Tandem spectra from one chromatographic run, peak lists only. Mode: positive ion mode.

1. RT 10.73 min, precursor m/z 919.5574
top [50-100%] | 591.2603; 559.2343; 531.2391
high [20-50%] | 532.2412; 515.2448; 504.2488; 503.2434; 485.2313; 476.2596
mid [5-20%] | 513.2281

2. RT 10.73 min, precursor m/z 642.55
top [50-100%] | 642.5506
high [20-50%] | 361.2346
mid [5-20%] | 362.2389
low [0-5%] | 81.0701

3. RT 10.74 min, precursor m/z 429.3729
top [50-100%] | 165.0909
mid [5-20%] | 311.2939; 205.1223; 191.1069; 177.0909; 164.0829; 163.1119; 149.0961; 71.0861; 57.0705

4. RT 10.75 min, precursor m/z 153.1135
top [50-100%] | 153.1132; 136.0868; 112.0872
high [20-50%] | 111.0918; 95.0606
mid [5-20%] | 111.0803; 110.0716; 109.0763; 85.0765; 70.0657

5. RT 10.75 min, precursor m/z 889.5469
top [50-100%] | 533.2183
mid [5-20%] | 611.2483; 593.2379; 561.2143; 551.2316; 534.2201; 523.2304; 517.2236; 505.2221; 487.2141

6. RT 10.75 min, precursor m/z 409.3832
top [50-100%] | 137.1322; 109.1013; 95.0858
high [20-50%] | 163.1475; 149.1323; 135.1165; 123.1170; 121.1011; 107.0857; 81.0703

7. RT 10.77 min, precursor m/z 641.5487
top [50-100%] | 641.5479
mid [5-20%] | 361.2348
low [0-5%] | 362.2384; 347.2550; 283.2647

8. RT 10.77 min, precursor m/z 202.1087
top [50-100%] | 161.0822
mid [5-20%] | 202.1091; 179.0923; 120.0558; 93.0451
low [0-5%] | 162.0874; 121.0642; 79.0296

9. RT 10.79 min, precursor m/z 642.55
top [50-100%] | 642.5511
mid [5-20%] | 362.2392; 361.2342
low [0-5%] | 335.9731; 212.0614; 130.1034; 52.0747

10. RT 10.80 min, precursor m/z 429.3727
top [50-100%] | 165.0911
high [20-50%] | 57.0706
mid [5-20%] | 311.2936; 205.1224; 191.1067; 177.0912; 164.0835; 163.1115; 149.0962; 71.0862

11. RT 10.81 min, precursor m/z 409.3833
top [50-100%] | 137.1323; 109.1014; 95.0859; 81.0703
high [20-50%] | 231.2101; 149.1324; 135.1167; 123.1169; 121.1013; 107.0856

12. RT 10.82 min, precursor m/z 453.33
top [50-100%] | 336.8027; 318.7918; 308.8072
high [20-50%] | 325.8106; 285.8156; 226.8932; 187.0364
mid [5-20%] | 326.8173; 291.8050; 208.8830

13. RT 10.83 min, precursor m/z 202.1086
top [50-100%] | 161.0822
mid [5-20%] | 202.1090; 120.0558; 79.0296
low [0-5%] | 179.0932; 121.0637; 93.0450

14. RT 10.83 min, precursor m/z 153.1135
top [50-100%] | 153.1133; 136.0869; 112.0873
high [20-50%] | 111.0920; 95.0608
mid [5-20%] | 111.0801; 110.0717; 109.0764; 85.0765; 70.0657

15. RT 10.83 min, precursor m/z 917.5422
top [50-100%] | 552.2365; 517.2235
high [20-50%] | 579.2239; 561.2133; 551.2299; 535.2341; 518.2264
mid [5-20%] | 621.2343; 553.2443; 479.2035

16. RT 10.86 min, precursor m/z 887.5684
top [50-100%] | 887.5662; 827.5464; 593.2768; 533.2554
high [20-50%] | 828.5508; 575.2671; 515.2446; 487.2503; 473.2351; 459.2181

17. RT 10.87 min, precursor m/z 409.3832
top [50-100%] | 137.1320; 109.1014; 95.0859; 81.0703
high [20-50%] | 231.2105; 149.1320; 135.1168; 123.1167; 121.1012; 107.0855

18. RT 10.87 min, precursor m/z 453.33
top [50-100%] | 336.8026; 318.7919; 308.8076
high [20-50%] | 326.8173; 325.8103; 285.8153; 226.8934; 187.0364
mid [5-20%] | 291.8044; 208.8826

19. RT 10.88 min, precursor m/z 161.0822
top [50-100%] | 161.0821; 121.0637; 120.0557
high [20-50%] | 134.0711; 93.0451; 79.0295
mid [5-20%] | 119.0608; 105.0701; 80.0374; 68.0501

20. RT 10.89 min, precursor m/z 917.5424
top [50-100%] | 552.2365; 517.2237
high [20-50%] | 579.2235; 561.2134; 551.2282; 535.2343; 518.2268
mid [5-20%] | 621.2360; 593.2411; 553.2386

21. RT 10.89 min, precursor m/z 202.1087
top [50-100%] | 161.0821
mid [5-20%] | 202.1087; 179.0926; 120.0557; 79.0295
low [0-5%] | 162.0871; 121.0638; 93.0450

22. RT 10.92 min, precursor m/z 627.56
top [50-100%] | 627.5595
high [20-50%] | 63.9910
mid [5-20%] | 346.2418
low [0-5%] | 608.5408; 345.2395; 200.8656; 110.8762; 107.0863

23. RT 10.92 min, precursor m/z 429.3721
top [50-100%] | 165.0909
mid [5-20%] | 311.2950; 205.1225; 191.1060; 177.0904; 164.0834; 163.1116; 149.0956; 71.0861; 57.0705

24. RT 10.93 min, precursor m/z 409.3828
top [50-100%] | 109.1012; 95.0859
high [20-50%] | 163.1484; 149.1325; 137.1324; 135.1169; 123.1169; 121.1011; 107.0858; 81.0704

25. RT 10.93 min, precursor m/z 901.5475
top [50-100%] | 545.2184
high [20-50%] | 573.2131; 529.2238; 517.2236; 499.2127
mid [5-20%] | 605.2396; 574.2162; 555.2034; 546.2217; 518.2291

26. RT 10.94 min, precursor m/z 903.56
top [50-100%] | 546.2211; 545.2183
high [20-50%] | 574.2161; 547.2189; 530.2267; 518.2267; 500.2168
mid [5-20%] | 529.2220; 519.2366; 499.2117

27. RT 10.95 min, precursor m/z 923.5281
top [50-100%] | 551.2045
high [20-50%] | 595.1955; 552.2094
mid [5-20%] | 645.2319; 601.2437; 585.2110; 569.2138
low [0-5%] | 627.2213; 596.1932; 586.2159

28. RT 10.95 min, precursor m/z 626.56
top [50-100%] | 626.5563
mid [5-20%] | 345.2400; 65.9739
low [0-5%] | 607.5425; 605.7059; 508.7268; 407.4068; 365.2454; 346.2456; 151.0858

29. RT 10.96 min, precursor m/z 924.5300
top [50-100%] | 552.2086; 551.2051
mid [5-20%] | 645.2349; 596.1970; 595.1946; 586.2161; 569.2130; 553.2116; 523.2082
low [0-5%] | 585.2078

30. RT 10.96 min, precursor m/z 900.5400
top [50-100%] | 545.2189
high [20-50%] | 573.2136; 529.2240; 517.2242; 499.2131
mid [5-20%] | 605.2396; 563.2290; 561.2132; 555.2028; 535.2355

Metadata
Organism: Euphorbiaceae
Instrument: Q-Exactive Plus
Preparation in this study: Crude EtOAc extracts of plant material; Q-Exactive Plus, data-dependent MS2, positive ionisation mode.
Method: Q-Exactive Plus, ddMS2, positive mode
Extract: ethyl acetate
Material: plant crude extract
Setting: New Caledonia
Title: New Caledonian Euphorbiaceae part1
